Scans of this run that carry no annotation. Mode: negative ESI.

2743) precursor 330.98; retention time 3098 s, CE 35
331.14: 563
315.92: 362
313.04: 10000
311.18: 481
303.11: 1070
296.98: 544
294.98: 1046
291.22: 277
289.98: 848
287.05: 2279
285.99: 392
285.11: 7637
273.10: 373
269.10: 1832
259.12: 453
257.43: 287
246.02: 387
242.27: 654
234.93: 1785
211.89: 294
205.11: 320
131.20: 427

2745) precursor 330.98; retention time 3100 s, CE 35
317.00: 1373
316.15: 295
315.32: 517
313.28: 10000
312.27: 2152
302.94: 389
301.17: 383
295.20: 1364
290.90: 221
287.43: 298
286.75: 2236
285.04: 5269
273.11: 474
271.08: 299
269.13: 1534
262.82: 338
241.10: 544
235.15: 593
227.08: 424
225.36: 407
213.98: 415
207.37: 234

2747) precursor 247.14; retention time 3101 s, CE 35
231.15: 267
229.14: 10000
202.98: 412
200.98: 225

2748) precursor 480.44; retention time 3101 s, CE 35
462.47: 4978
461.75: 6074
460.50: 3828
446.43: 2588
445.17: 5259
444.33: 2251
442.55: 6221
440.03: 1604
437.14: 1855
436.12: 1803
435.18: 10000
433.89: 9546
416.20: 2477
412.11: 2808
406.57: 1025
393.26: 3059
391.06: 4653
387.94: 1772
362.96: 2021
321.11: 1104
308.15: 1422
254.11: 1137

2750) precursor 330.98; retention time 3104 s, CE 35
327.21: 305
316.21: 465
315.41: 599
314.21: 323
313.27: 10000
312.19: 2400
300.05: 597
299.03: 306
297.33: 323
295.08: 715
287.14: 2698
285.15: 4062
270.90: 855
269.26: 1249
267.41: 801
256.94: 438
251.22: 361
234.94: 466
206.26: 657
185.15: 354
171.07: 723
142.93: 721

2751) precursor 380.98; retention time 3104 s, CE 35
364.98: 720
363.43: 3481
362.74: 6865
361.27: 2344
351.08: 616
344.31: 539
341.32: 1053
337.12: 10000
335.34: 2378
334.49: 1290
321.01: 1768
317.10: 878
312.55: 1282
309.18: 817
308.37: 1460
293.01: 3188
264.88: 1388
222.72: 703
213.18: 1475
193.04: 559
180.82: 1918
169.22: 690

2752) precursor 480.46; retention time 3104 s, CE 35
463.51: 1923
461.90: 3584
460.99: 4556
453.22: 1927
444.29: 2910
441.01: 3547
437.37: 6230
436.02: 9219
434.71: 2561
433.95: 10000
423.29: 4387
418.52: 2025
395.13: 1489
391.06: 1412
389.79: 2020
387.73: 1265
331.22: 3621
326.55: 3013
314.14: 1799
281.09: 4282
231.26: 2206
155.05: 3477

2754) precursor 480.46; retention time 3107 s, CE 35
471.45: 2559
465.08: 2019
462.53: 3022
461.57: 4292
444.13: 10000
436.89: 2042
434.72: 1914
433.99: 5205
422.18: 1799
421.36: 3052
419.10: 2206
411.99: 1605
405.30: 2272
401.22: 2585
400.21: 2152
392.29: 2045
377.39: 1879
335.01: 2125
331.98: 1910
281.03: 1672
277.04: 2482
169.03: 3049

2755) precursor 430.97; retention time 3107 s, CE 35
413.05: 1760
402.50: 679
395.54: 870
387.06: 1515
386.22: 1985
385.53: 1338
384.87: 10000
370.30: 1060
368.17: 934
348.32: 1876
347.11: 1226
342.95: 1239
341.20: 921
328.06: 995
315.45: 1180
305.23: 854
283.01: 1384
244.17: 881
231.00: 1028
168.90: 1704
158.99: 922
129.12: 947

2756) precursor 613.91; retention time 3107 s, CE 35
596.06: 10000
591.80: 4141
590.82: 1819
580.31: 2632
579.23: 5039
577.75: 1759
570.15: 1648
568.02: 7153
567.26: 3611
555.27: 6040
551.70: 3472
549.35: 1512
526.63: 2861
507.46: 5713
499.03: 2384
489.94: 8237
480.22: 1371
363.35: 1241
229.13: 1779

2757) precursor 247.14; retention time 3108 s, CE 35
231.07: 446
229.25: 10000
203.11: 352

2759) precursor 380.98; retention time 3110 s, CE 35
381.12: 2089
363.38: 4028
362.71: 10000
360.99: 1362
351.12: 1206
345.16: 2622
337.23: 2891
336.18: 1160
335.10: 7485
334.09: 2725
327.20: 1605
325.15: 2935
320.97: 953
319.12: 1043
307.06: 5884
287.09: 1566
284.97: 1153
281.13: 1711
271.24: 726
268.28: 1958
233.07: 2086
171.06: 886

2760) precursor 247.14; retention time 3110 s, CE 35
231.19: 277
229.11: 10000
202.99: 254

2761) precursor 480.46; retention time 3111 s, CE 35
471.08: 2312
462.85: 2144
462.18: 1899
461.45: 3181
456.98: 2113
445.05: 2944
440.23: 1160
437.12: 3364
435.87: 2671
434.01: 10000
422.36: 1617
421.05: 1110
417.43: 1694
407.06: 1078
381.24: 3215
361.25: 2935
330.97: 5107
325.36: 3018
280.97: 7124
269.03: 1324
219.20: 912
180.87: 1270

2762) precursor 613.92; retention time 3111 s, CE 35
596.33: 10000
594.14: 463
584.96: 616
570.61: 767
569.33: 1497
567.85: 2759
566.45: 412
564.09: 3984
523.64: 3833
496.26: 920
466.23: 1908
385.03: 1448
343.25: 667
314.23: 1005
269.25: 2191

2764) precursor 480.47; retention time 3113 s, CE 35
480.18: 2062
468.50: 6846
463.04: 10000
461.41: 4590
442.09: 2391
438.47: 2057
435.15: 4553
433.88: 8921
426.52: 2471
424.63: 4832
419.94: 3152
392.31: 2058
389.86: 2668
389.18: 2678
384.31: 6567
335.07: 3696
331.93: 1921
312.89: 1976
288.01: 2008
281.06: 4290
222.07: 2478
168.93: 2842

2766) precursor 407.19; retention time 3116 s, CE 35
390.53: 726
389.07: 8740
386.96: 1016
378.98: 2742
376.97: 1328
373.26: 1193
371.72: 1957
366.63: 2795
363.01: 2861
361.07: 10000
359.14: 915
347.17: 1689
345.44: 2056
343.31: 1074
339.62: 2842
339.00: 2920
310.89: 3723
292.52: 1328
259.08: 1426
231.05: 1565
200.00: 1039
159.18: 823

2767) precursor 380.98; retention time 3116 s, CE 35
363.26: 10000
362.38: 7314
361.23: 2057
360.05: 2893
345.28: 3215
336.91: 4602
335.25: 6953
334.14: 2903
327.42: 3691
322.96: 793
321.06: 996
310.96: 3396
295.20: 2661
284.95: 1089
280.13: 1908
266.12: 2207
265.24: 998
247.23: 1877
209.01: 1747
143.31: 992

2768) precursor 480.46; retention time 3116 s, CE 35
471.25: 6636
461.97: 2937
460.27: 4241
458.76: 7075
445.31: 2273
440.66: 5073
437.15: 8647
436.19: 7822
435.10: 10000
434.17: 4819
419.79: 2101
412.10: 3713
392.31: 8730
385.20: 3806
379.05: 3608
362.25: 3770
341.08: 1891
331.06: 3081
329.96: 2727
311.87: 3464
309.44: 4043
241.10: 3213

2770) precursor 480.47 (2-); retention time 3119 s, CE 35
463.44: 4214
462.23: 1549
460.02: 1814
444.17: 3801
437.03: 3083
436.03: 9585
435.06: 7310
433.93: 10000
422.54: 997
412.94: 9385
412.26: 1553
392.99: 2651
362.24: 3020
344.22: 1478
331.09: 5610
312.21: 1655
281.23: 4492
218.95: 4011
211.16: 1558
169.17: 1329

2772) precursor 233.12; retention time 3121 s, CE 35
233.16: 260
215.07: 10000

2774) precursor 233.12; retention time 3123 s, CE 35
233.18: 324
217.15: 497
215.11: 10000

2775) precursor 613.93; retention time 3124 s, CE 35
602.70: 2377
595.66: 5195
591.06: 6104
586.23: 973
577.22: 1913
572.86: 1921
569.38: 1777
567.78: 10000
555.15: 2852
550.20: 5522
545.67: 4927
542.28: 2058
535.58: 829
526.13: 3555
515.37: 1101
483.18: 1787
345.19: 2603
307.50: 3889
286.87: 3330
272.20: 3145
235.16: 1793
205.38: 1694

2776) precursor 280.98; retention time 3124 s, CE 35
266.97: 302
265.13: 9639
263.08: 10000
240.70: 925
237.08: 5903
235.77: 276
235.08: 5669
222.39: 349
221.14: 300
209.17: 587
206.96: 531
199.31: 448
197.06: 471
179.24: 266
145.01: 431
127.08: 248

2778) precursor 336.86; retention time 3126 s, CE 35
321.28: 269
319.92: 241
319.08: 1472
318.41: 637
294.69: 325
292.88: 8345
291.16: 407
278.37: 358
264.39: 610
262.83: 648
254.76: 219
251.09: 256
190.96: 10000
146.83: 1310

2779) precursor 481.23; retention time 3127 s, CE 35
464.16: 1501
463.33: 10000
462.36: 1625
453.46: 2578
444.96: 3401
438.26: 3481
437.43: 2668
435.69: 1780
434.97: 8237
413.06: 1787
393.05: 1528
365.22: 2441
359.24: 1917
334.89: 4070
333.13: 6089
331.14: 2032
309.33: 3855
290.77: 1335
281.08: 4131
219.13: 4109
182.67: 1823
168.85: 2450

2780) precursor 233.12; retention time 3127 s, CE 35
233.22: 224
217.15: 341
215.05: 10000

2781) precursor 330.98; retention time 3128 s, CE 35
331.14: 587
314.12: 908
313.18: 10000
312.51: 2959
295.15: 2441
286.70: 1157
285.19: 4700
283.58: 412
276.94: 591
272.68: 1183
269.48: 1528
263.18: 553
257.24: 265
255.36: 347
251.53: 283
247.17: 339
229.26: 264
198.84: 347
159.21: 338
156.95: 648
125.14: 301
115.77: 461

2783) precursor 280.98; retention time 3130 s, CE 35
281.01: 696
265.14: 10000
263.12: 7690
261.04: 1025
253.04: 412
248.99: 415
241.24: 257
238.99: 420
238.13: 400
237.13: 7104
235.01: 4834
223.06: 556
219.06: 217
205.26: 297
201.12: 273
194.02: 351
149.59: 351
135.08: 207

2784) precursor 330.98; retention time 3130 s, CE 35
313.20: 10000
312.07: 2566
311.04: 2183
302.04: 498
295.31: 800
290.94: 888
287.16: 2161
286.27: 820
285.05: 6182
271.31: 916
269.20: 1188
268.18: 389
263.01: 667
259.41: 586
245.17: 993
243.32: 864
235.05: 1744
227.25: 731
214.95: 625
145.08: 774
143.20: 466
112.98: 812

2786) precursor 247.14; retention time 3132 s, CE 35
231.27: 298
229.20: 10000
226.98: 200
211.03: 208
203.03: 228

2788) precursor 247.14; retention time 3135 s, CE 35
231.16: 282
229.15: 10000
203.10: 222

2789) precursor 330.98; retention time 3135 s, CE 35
315.81: 587
313.17: 10000
311.02: 555
304.36: 318
300.34: 249
295.38: 422
287.11: 1814
286.07: 834
284.95: 3867
270.95: 696
269.32: 1716
267.00: 456
256.78: 267
254.95: 272
241.15: 495
234.92: 1454
216.89: 460
200.30: 203
180.91: 662
169.19: 203
161.00: 303

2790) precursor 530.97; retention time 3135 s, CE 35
530.70: 3389
521.97: 5625
513.48: 2118
512.60: 5684
497.17: 2123
494.76: 10000
492.23: 2505
491.01: 5605
487.26: 9106
486.29: 8833
485.40: 5444
472.93: 1699
469.81: 2377
468.30: 3601
458.22: 6528
428.27: 1949
381.26: 2695
370.94: 1960
331.37: 1591
301.16: 1698
281.12: 1589
201.25: 1868

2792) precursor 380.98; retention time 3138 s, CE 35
381.02: 2152
363.05: 10000
362.33: 8550
361.14: 4373
358.34: 3059
353.14: 4346
345.25: 3860
344.44: 1555
336.84: 7715
335.07: 5581
321.17: 3765
319.04: 3223
312.05: 3462
306.94: 2883
303.69: 3284
297.39: 1766
293.20: 4321
285.27: 2374
262.36: 3376
252.91: 1783
250.78: 2189
248.97: 2949

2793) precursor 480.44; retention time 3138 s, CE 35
457.58: 1135
456.82: 1702
450.10: 1903
441.06: 1650
440.14: 1908
437.39: 1135
434.04: 10000
432.03: 2234
425.53: 1260
422.28: 1137
417.40: 1542
412.98: 3093
389.07: 2025
350.24: 2756
323.22: 2216
321.87: 1377
321.07: 1460
281.21: 3855
269.27: 5322
231.09: 2700
219.79: 2054
219.10: 1704

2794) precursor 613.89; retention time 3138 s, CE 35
603.44: 5825
594.04: 5342
592.27: 3589
578.62: 2161
574.95: 7012
570.86: 10000
567.56: 6953
552.22: 4978
513.69: 5356
512.40: 3586
499.19: 4539
470.22: 3811
448.75: 4062
407.02: 3826
401.52: 6538
359.22: 5752
347.50: 2172
258.99: 8003

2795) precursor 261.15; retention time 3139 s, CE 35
244.05: 247
243.14: 10000
233.06: 226
216.81: 217

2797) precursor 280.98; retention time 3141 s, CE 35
281.01: 455
265.04: 9917
262.98: 10000
261.03: 1016
253.02: 387
248.73: 311
246.15: 360
237.78: 398
237.02: 9102
235.16: 2444
225.23: 427
221.13: 208
211.27: 209
210.11: 360
209.09: 805
195.17: 692
193.46: 291
192.83: 555
125.82: 699

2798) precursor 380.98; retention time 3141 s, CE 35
381.01: 782
373.26: 1212
365.24: 1243
364.46: 1004
363.21: 7427
362.31: 10000
360.89: 3254
352.57: 2278
350.88: 930
345.18: 3191
337.08: 7949
335.35: 1289
334.68: 3801
313.18: 1088
308.40: 778
301.23: 1421
289.39: 1365
288.29: 1445
287.31: 984
286.26: 1010
279.14: 1621
211.54: 1415

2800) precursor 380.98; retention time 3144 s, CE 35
381.25: 1495
364.28: 4844
363.13: 4204
361.94: 9771
360.00: 1497
357.66: 7026
354.30: 2450
350.09: 3313
347.29: 1398
345.52: 10000
344.87: 1583
344.20: 2515
336.98: 9121
336.03: 5278
335.38: 1801
312.94: 3003
292.29: 1211
279.00: 2847
267.95: 2051
263.17: 5708
197.10: 1587
120.24: 1213

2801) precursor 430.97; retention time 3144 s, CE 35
413.23: 10000
412.18: 1129
411.50: 1641
409.25: 756
395.34: 1259
394.23: 821
387.50: 1323
386.86: 1466
385.23: 7437
384.24: 1315
371.17: 3176
359.24: 749
357.42: 2578
330.27: 2145
317.04: 1364
315.21: 682
299.47: 1377
291.26: 697
285.25: 1021
271.31: 596
231.08: 2330
144.96: 623

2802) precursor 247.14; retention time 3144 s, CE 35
229.19: 10000
202.95: 344

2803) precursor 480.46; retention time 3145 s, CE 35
464.25: 3494
463.18: 3801
462.14: 2947
459.04: 3813
449.51: 1957
442.26: 3254
436.07: 3499
434.84: 10000
430.27: 3594
413.56: 847
401.42: 2268
397.21: 2798
391.85: 1735
384.00: 1467
379.20: 1578
367.26: 856
360.13: 1333
359.06: 1030
339.75: 2810
331.26: 934
299.19: 1464
281.20: 6807

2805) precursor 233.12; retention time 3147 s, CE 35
233.25: 314
215.13: 10000

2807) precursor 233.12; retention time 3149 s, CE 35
233.23: 493
217.18: 392
215.12: 10000

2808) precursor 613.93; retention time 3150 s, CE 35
596.32: 1224
595.65: 6021
588.70: 2693
587.26: 2114
578.17: 4971
570.00: 5449
569.23: 2827
567.98: 10000
567.00: 3650
546.08: 1338
541.79: 1628
525.11: 3674
499.37: 1271
495.97: 1506
474.06: 1863
466.55: 4556
440.32: 2759
428.13: 1239
406.06: 3135
398.99: 1385
357.06: 3335
259.02: 1248

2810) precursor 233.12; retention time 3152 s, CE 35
217.12: 261
215.15: 10000

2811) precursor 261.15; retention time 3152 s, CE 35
245.21: 213
243.27: 10000
214.95: 250

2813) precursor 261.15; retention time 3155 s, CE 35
245.13: 598
243.23: 10000
217.15: 576

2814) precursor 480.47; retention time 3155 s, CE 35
462.99: 3396
461.90: 10000
460.20: 4927
445.36: 4895
444.16: 1793
442.16: 3398
437.05: 3975
436.20: 3445
435.12: 5933
434.31: 6772
420.84: 2134
406.12: 1918
390.88: 2362
390.12: 1824
385.09: 1887
341.38: 2152
331.12: 3000
299.07: 3538
295.25: 2335
281.05: 4275
245.10: 1743
168.20: 2284

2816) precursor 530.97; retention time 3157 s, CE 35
513.36: 8452
496.82: 3225
491.48: 1316
487.34: 2310
486.05: 1455
485.15: 10000
469.29: 3213
468.15: 3281
464.76: 2354
463.03: 2098
446.59: 2637
419.11: 1621
395.06: 2340
391.21: 1135
344.39: 1456
299.14: 3521
281.05: 2242
270.87: 1733
269.15: 2361
258.66: 1320
250.13: 1109
180.87: 3567

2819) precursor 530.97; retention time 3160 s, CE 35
531.04: 7729
513.79: 2515
513.15: 6372
511.17: 5024
496.07: 3889
494.17: 4060
489.73: 3003
487.51: 4275
486.52: 2993
485.08: 9653
473.41: 6455
468.60: 3831
457.28: 4392
443.20: 4814
394.99: 4441
382.26: 4531
365.08: 2383
345.48: 3423
331.07: 8237
314.04: 5635
280.91: 10000
277.31: 6895

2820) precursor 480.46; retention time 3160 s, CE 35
461.40: 9512
459.94: 1283
443.36: 10000
442.37: 2217
437.01: 1918
435.11: 2944
434.10: 8252
432.21: 4858
421.22: 3013
416.98: 2532
406.93: 3215
393.01: 2089
391.05: 1654
385.62: 2673
358.98: 2524
335.10: 2617
332.02: 2944
331.16: 2457
329.37: 1365
280.91: 4500
186.15: 1622
168.95: 4128

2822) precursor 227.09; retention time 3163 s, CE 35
211.01: 555
209.06: 10000
184.96: 456
183.07: 8315
165.30: 392
139.02: 7974

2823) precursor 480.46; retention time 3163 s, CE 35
480.12: 2325
472.27: 3650
463.31: 4854
462.70: 4722
461.44: 2620
460.21: 3179
444.64: 1984
442.04: 4177
436.22: 7930
435.07: 5322
434.12: 10000
423.29: 4844
417.01: 1589
411.51: 2065
406.90: 3088
405.65: 3628
401.59: 2045
394.97: 2744
385.17: 2512
334.66: 2532
280.96: 2590
172.40: 1794

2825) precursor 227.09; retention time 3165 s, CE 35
210.87: 260
209.07: 10000
190.88: 372
183.10: 8862
165.08: 970
139.13: 8281

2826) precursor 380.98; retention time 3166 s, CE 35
381.06: 2878
366.01: 2012
363.37: 1216
362.75: 4263
362.07: 10000
359.02: 2649
353.03: 1233
350.00: 1884
340.86: 3115
339.00: 1884
337.13: 8906
335.03: 3540
334.18: 1547
329.46: 1770
322.61: 5210
297.28: 2448
295.20: 1639
293.29: 2035
285.21: 4070
279.13: 1343
240.74: 1213
169.02: 1240

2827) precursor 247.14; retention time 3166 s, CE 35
231.13: 327
229.16: 10000
210.98: 213

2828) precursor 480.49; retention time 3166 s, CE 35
463.42: 1095
462.59: 3108
460.12: 1499
456.69: 2019
443.80: 814
442.24: 1401
440.21: 1183
437.19: 1742
436.21: 1040
434.99: 792
433.90: 10000
424.56: 1169
422.88: 873
420.20: 850
418.12: 792
417.25: 1083
384.05: 1678
372.95: 853
331.08: 1997
311.27: 834
281.00: 2366
271.26: 812

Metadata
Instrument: LTQ-FT (Thermo Fisher Scientific)
Sample: blank injection
Dataset: LC-MS analysis of parsley
